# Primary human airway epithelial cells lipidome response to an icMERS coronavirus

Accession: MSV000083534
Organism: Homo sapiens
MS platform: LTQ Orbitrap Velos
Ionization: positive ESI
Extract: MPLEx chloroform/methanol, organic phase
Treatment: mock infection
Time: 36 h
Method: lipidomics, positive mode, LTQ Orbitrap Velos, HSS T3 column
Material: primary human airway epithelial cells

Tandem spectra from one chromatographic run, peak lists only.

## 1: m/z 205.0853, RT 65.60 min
149.0411;1000 163.9803;723 163.0864;542 187.1894;503 144.1000;142 123.0835;117
170.1569;85 119.0418;83 144.8335;59 172.1978;55 149.9349;51 147.1696;51
190.1649;48 177.1849;42

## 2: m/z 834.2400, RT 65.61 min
355.0689;1000 357.0663;707 149.0443;569 221.0835;555 299.0606;550 356.0692;496
281.0503;358 285.0087;357 239.0939;332 225.0421;305 359.0270;266 301.0577;225
361.0245;202 300.0613;202 417.0332;181 167.0549;179 360.0280;151 282.0500;148
415.0355;145 222.0842;143 223.0802;132 341.0167;116 416.0352;110 287.0059;110
344.9746;105 286.0087;105 283.0481;102 747.4902;93 343.0145;83 184.0727;83
342.0168;74 241.0906;68 240.0945;66 402.9825;66 226.0416;63 227.0385;61

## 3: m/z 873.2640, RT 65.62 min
184.0727;1000 185.0765;148 186.0768;50 167.0426;46 153.0790;43

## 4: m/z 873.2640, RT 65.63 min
688.7701;1000 687.7419;877 854.7900;570 184.0390;525 855.6241;353 185.0856;204
617.5524;183 812.9110;178 856.5840;152 597.4551;149 575.6505;133 599.6198;131
576.6219;124 786.4723;124 732.3082;115 778.6022;105 577.6163;101 829.6658;94
814.8749;89 775.6715;84 813.9099;80 788.4216;75 836.7487;73 185.9769;73
815.9001;72 785.5691;71 601.8726;69 322.9778;69 809.8911;67 827.8229;64
619.5951;60 279.1409;57 690.6345;56 774.8389;55 798.7086;52 812.1565;52

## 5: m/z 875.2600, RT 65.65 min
601.4880;1000 856.9519;329 857.8606;195 690.7711;143 621.4353;118 840.1859;91
599.2770;75 689.7786;65 430.3552;61 745.7051;55 815.7683;51 275.0519;45
696.0394;45 816.7898;44 602.1782;43 840.9579;42 788.7762;41

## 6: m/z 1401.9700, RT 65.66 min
853.5035;1000 839.7162;853 1370.4758;804 1353.3284;688 1344.2242;674 851.4771;667
809.6877;515 1173.8220;471 852.7108;378 825.6024;375 1233.1946;373 1140.3187;372
1339.0024;360 1357.0156;338 575.5649;331 837.7365;323 1286.4807;316 1273.1422;300
1317.4778;286 1217.1866;278 1298.2634;261 1327.4481;252 816.6279;247 846.5518;243
595.4779;243 1098.2695;232 1315.5093;231 934.8268;229 1172.3867;222 821.4545;222
827.5996;214 1383.0590;206 1384.3931;205 1150.3187;200 1340.0863;199 640.7822;194

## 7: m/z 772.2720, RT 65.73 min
225.0425;1000 221.0841;947 149.0446;721 239.0946;590 299.0611;526 281.0506;305
167.0551;266 184.0730;223 285.0091;79 295.1027;75 355.0695;73 209.0112;60
227.0216;56

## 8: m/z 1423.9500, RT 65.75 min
274.9684;1000 575.4978;191 576.5045;177 574.4896;153 256.9576;112 573.4861;112
577.5090;88 275.9718;83 602.5200;68 548.4741;58 95.0852;55 276.9729;50
237.2207;44 121.1008;44 547.4690;44 135.1162;41

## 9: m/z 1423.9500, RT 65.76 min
849.5618;1000 848.5765;830 850.5808;759 851.5687;517 847.5354;415 876.5647;378
575.5551;325 576.5447;280 822.5295;265 574.5615;260 877.5699;206 573.6085;197
823.5151;165 875.6113;160 821.4904;158 577.5807;151 602.6289;114 548.6534;96
601.6630;89 547.5422;87 603.6732;59 549.6061;58 832.6077;51 831.5978;46

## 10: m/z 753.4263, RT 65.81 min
379.3899;1000 736.5428;357 361.4026;346 735.7083;212 340.0132;161 390.3094;118
696.6641;99 709.5366;95 697.6855;90 391.3024;79 710.6311;75 734.8141;75

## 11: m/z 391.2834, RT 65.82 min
279.1310;1000 148.9912;998 113.0787;347 260.9903;198 166.9697;188 71.0890;133
373.1883;50

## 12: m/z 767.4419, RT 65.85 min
393.3744;1000 749.9100;406 375.3997;362 750.6718;342 711.7343;197 340.0430;191
748.9034;120 708.7850;113 724.6691;100 707.5557;98 723.6223;89 626.6713;87
710.7437;62 693.7030;60 625.6580;58 647.7605;48

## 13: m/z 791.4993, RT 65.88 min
606.6458;1000 435.4541;605 417.4682;305 774.5682;142 321.9795;124 605.6770;116
773.7546;80 761.6935;49

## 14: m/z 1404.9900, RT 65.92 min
1387.2587;1000 1368.6993;974 1345.3245;859 1048.6842;655 1344.2333;522 1116.7307;444
1388.4622;411 1238.9282;397 1256.9266;386 1017.2560;379 1243.2491;378 1343.6206;374
1320.1639;331 575.2192;316 1346.1681;302 857.8379;297 790.5393;295 457.5323;294
853.4886;292 1274.0765;269 939.7302;265 1369.3124;264 1189.2439;262 365.1866;257
1123.7365;245 1006.0668;244 676.4222;235 1022.5627;227 707.6884;223 1386.1018;221
1200.9178;189 967.9683;182 978.1559;158 829.5988;156 858.7981;155 1362.3492;155

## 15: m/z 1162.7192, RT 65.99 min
1145.1683;1000 1103.0490;953 604.3615;871 637.6953;692 1131.2206;608 658.8900;574
1144.1639;558 1127.0583;513 560.4567;485 1111.2837;470 1116.7894;461 796.5991;460
1133.0494;449 645.5023;422 1146.3251;418 1119.2073;393 603.6683;336 1127.8136;325
872.8613;324 630.4611;306 1001.0085;301 1021.9338;295 460.3939;288 573.5411;263
708.5013;251 576.4509;247 823.8461;245 580.5521;241 605.8302;233 756.6730;223
882.5326;209 520.6391;207 506.5380;205 794.8767;205 481.4174;196 599.7598;196

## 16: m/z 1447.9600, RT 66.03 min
847.5443;1000 875.6041;964 873.5865;852 849.5643;696 601.6376;364 573.5574;354
575.5968;314 599.5934;300 872.6323;278 871.5825;170 821.5594;138 901.5646;124
854.5734;120 855.5352;99 874.9821;89 853.5690;87 829.5765;61 627.7221;49
547.6304;40

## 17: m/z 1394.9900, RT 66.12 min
821.5295;1000 848.5808;941 846.5754;678 822.6682;491 1377.1868;456 827.5464;399
849.7800;393 845.7847;331 575.6467;314 573.6799;277 804.5118;277 847.6675;263
547.7650;223 856.3464;218 819.6293;209 876.7866;186 1352.3954;186 799.7212;181
1345.0045;174 828.6064;163 533.1414;160 1378.3113;156 548.6628;150 801.5912;150
817.9266;149 823.6444;145 1219.2924;132 1353.2693;126 812.6609;126 1226.7369;124
574.7094;119 994.7086;116 1336.3870;114 800.5520;108 1275.0598;108 1303.5306;105

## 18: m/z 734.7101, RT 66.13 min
184.1003;1000 716.8490;363 717.7067;326 676.8448;302 658.7623;167 491.4560;132
519.6294;125 463.4961;113 493.5136;69 715.9305;69 699.8027;66 465.5665;63
676.0677;58 593.6746;58 437.5344;56 547.5996;54 674.9059;41

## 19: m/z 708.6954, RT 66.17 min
690.6909;1000 650.7144;723 691.7454;343 439.4990;329 632.7989;304 493.5891;128
482.6865;105 663.6194;81 673.0735;80 463.5078;76 673.8259;75 652.7876;68
465.5532;62 491.5087;53 651.7415;52 621.8756;51 519.5738;51 547.4879;41
409.4882;41

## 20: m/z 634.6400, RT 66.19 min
265.2712;1000 264.2679;711 266.2745;334 283.2818;213 282.2785;140 253.2712;120
252.2678;94 284.2847;74 268.2992;47 616.6306;41

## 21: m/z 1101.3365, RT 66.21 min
1053.4117;1000 1052.1733;158 578.7151;100 1084.1379;52 1029.0658;46 237.2281;42
577.6069;41

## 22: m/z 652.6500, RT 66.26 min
634.6398;1000 300.2891;234 282.2782;196 284.2946;172 606.6588;146 633.6644;130
336.2899;123 133.0855;111 368.3860;100 266.2844;95 264.7964;87 451.6800;85
606.5715;85 298.3091;78 345.9141;76 342.8755;75 317.3172;74 235.0269;73
328.3505;73 131.9803;70 589.6219;68 511.6138;68 145.1904;66 360.8284;58

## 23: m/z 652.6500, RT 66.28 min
634.6831;1000 635.5502;260 589.8065;118 606.7830;44 616.8127;41

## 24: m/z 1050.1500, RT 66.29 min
525.5789;1000 526.5822;499 524.5754;492 268.2992;117 296.3303;109 297.3337;88
269.3026;78 507.5674;55

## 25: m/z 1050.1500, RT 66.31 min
525.6420;1000 526.6042;529 524.6914;525

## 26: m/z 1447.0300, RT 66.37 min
872.5255;1000 871.5405;890 854.5140;659 853.5228;552 575.5679;148 576.6444;110
899.6116;108 900.5797;104 844.5341;97 843.5262;89 873.5123;79 881.6421;70
825.5791;64 1192.9395;60 1429.1847;57 855.5415;45 826.4977;43

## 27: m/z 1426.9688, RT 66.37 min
274.9686;1000 577.5078;388 576.5047;325 276.9727;270 578.5114;212 575.5009;166
275.9721;145 256.9577;137

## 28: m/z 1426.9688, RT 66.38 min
851.5887;1000 852.6117;860 850.5862;458 853.6483;359 576.6185;329 577.5963;299
578.6312;180 575.6382;143 880.6650;130 849.6423;125 823.6382;109 824.6581;84
879.6602;83 878.7422;64 579.7830;64 881.6350;52 822.6058;44 549.7306;42

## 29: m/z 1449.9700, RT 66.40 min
875.6010;1000 849.5256;978 601.6310;387 575.5831;372 877.5951;213 847.5774;207
603.6381;83 573.6170;75 821.5752;52 903.6158;51 831.5707;50 874.7140;48
857.6134;48 850.4321;45

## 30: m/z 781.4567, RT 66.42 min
407.4644;1000 408.4287;240 340.0703;183 390.4725;118 764.5728;110 763.9097;48

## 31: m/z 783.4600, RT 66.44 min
407.3977;1000 409.4777;919 408.4692;620 766.5931;462 765.8518;283 391.4230;253
390.4022;228 340.0920;209 342.0440;108 765.2434;88 341.0961;72 724.6736;58
723.7039;52

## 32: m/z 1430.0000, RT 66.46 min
853.6465;1000 852.5698;484 855.5914;428 851.6099;424 1412.3046;354 577.5096;292
1413.3431;281 883.6532;281 854.6504;229 1306.9454;227 850.6874;225 879.7888;184
827.5159;163 1371.1356;143 836.3340;128 1278.5466;115 863.6097;115 1091.7036;113
575.5649;103 837.5259;102 1246.6093;101 580.5593;92 1332.2456;92 1163.2859;88
593.1976;85 832.6421;85 881.5269;83 1284.3859;83 639.8141;77 826.8516;76
579.5449;76 1372.1307;74 1188.0247;69 1170.9418;68 604.6362;68 821.7600;66

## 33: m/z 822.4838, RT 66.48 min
804.6901;1000 548.6233;872 763.6577;521 805.7068;340 779.5421;301 547.6041;252
681.6547;203 549.4792;152 787.1622;147 642.7126;136 274.9047;128 637.9388;123
551.6553;118 537.4965;107 745.6289;106 264.2200;95 762.6526;84 580.6790;83
622.6617;83 692.7988;75 735.6543;72 409.3331;71 718.6149;66 552.9851;65
790.8412;64 538.4837;62 579.7769;61 521.6022;60 792.7963;60 454.4420;58
303.1852;57 577.6147;57 569.3477;54 496.5094;51 724.7977;51 292.2834;51

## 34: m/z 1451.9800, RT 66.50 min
274.9686;1000 576.5050;191 602.5208;175 575.5004;152 601.5178;119 603.5259;111
256.9578;105 577.5081;94 275.9720;81 95.0853;64 574.4901;51 604.5365;50
276.9727;46

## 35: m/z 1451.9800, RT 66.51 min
876.6127;1000 850.5839;887 877.5758;794 849.5841;723 875.5841;626 851.5699;508
576.5949;377 602.6125;364 575.5732;320 878.5659;280 848.5884;255 601.6369;253
603.6185;219 847.5421;162 879.5543;151 577.5824;125 574.5770;97 604.5870;84
904.6493;62 573.5938;60 822.6018;44 605.6116;42 858.6744;40

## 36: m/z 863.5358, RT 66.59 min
804.7158;1000 845.8846;644 589.7113;379 846.8385;188 776.6919;139 844.9954;128
803.9329;124 564.6389;114 805.7780;111 592.6033;97 820.8688;97 635.7043;90
827.8629;87 464.4929;83 749.9263;81 817.7965;55 563.7615;49 819.8787;47
552.5306;47 678.7747;47 548.5192;46 591.7418;46 787.9302;43 606.5988;42
833.6461;41 789.9092;40 573.6439;40

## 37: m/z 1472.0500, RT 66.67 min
897.5732;1000 871.5747;863 853.5601;552 879.5743;533 899.6321;299 869.5477;290
851.6188;175 898.5568;159 881.5697;147 575.5669;142 872.6147;142 601.6759;106
880.5475;88 870.6163;78 854.6180;69 743.6757;55 925.7427;48 717.6342;43
573.4972;42 843.5430;41

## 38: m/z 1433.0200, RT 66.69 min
1415.4038;1000 859.6469;801 859.0314;697 853.8446;621 1414.4786;509 856.6554;431
827.5902;424 854.5718;337 857.5956;299 843.8009;292 414.2934;264 841.6691;259
741.8302;247 1312.3937;247 828.6541;236 871.5647;231 832.5786;228 881.6105;213
1206.2222;210 1397.3876;210 839.5369;208 840.7826;205 872.5532;203 830.8230;201
575.7460;188 574.6688;188 702.6974;181 850.6091;179 1295.3823;177 1388.4771;174
1181.0387;171 867.6951;169 582.9011;167 886.9817;164 1097.1263;164 882.8522;162

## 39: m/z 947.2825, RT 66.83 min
887.8856;1000 928.9851;901 929.9017;836 887.0330;498 888.8060;419 912.6483;380
911.9608;300 805.8768;285 861.8422;271 889.9106;265 806.8562;233 938.2118;203
873.1124;202 763.8604;194 911.2163;174 915.8801;156 904.7401;153 798.0833;150
746.9753;148 494.5912;146 862.8624;143 669.6964;141 649.8296;128 896.7144;127
857.7667;125 893.0662;124 662.8474;120 643.6177;120 324.2566;118 738.8102;116
848.0293;116 938.9474;112 787.2604;112 873.9253;107 617.5497;107 917.6759;107

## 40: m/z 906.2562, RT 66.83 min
355.0695;1000 359.0279;887 221.0840;606 299.0612;505 149.0446;477 225.0425;430
341.0171;384 239.0945;352 285.0091;335 429.0880;311 281.0506;306 415.0358;176
167.0551;169 400.9840;114 418.9942;98 344.9762;97 475.0020;52 295.1025;45
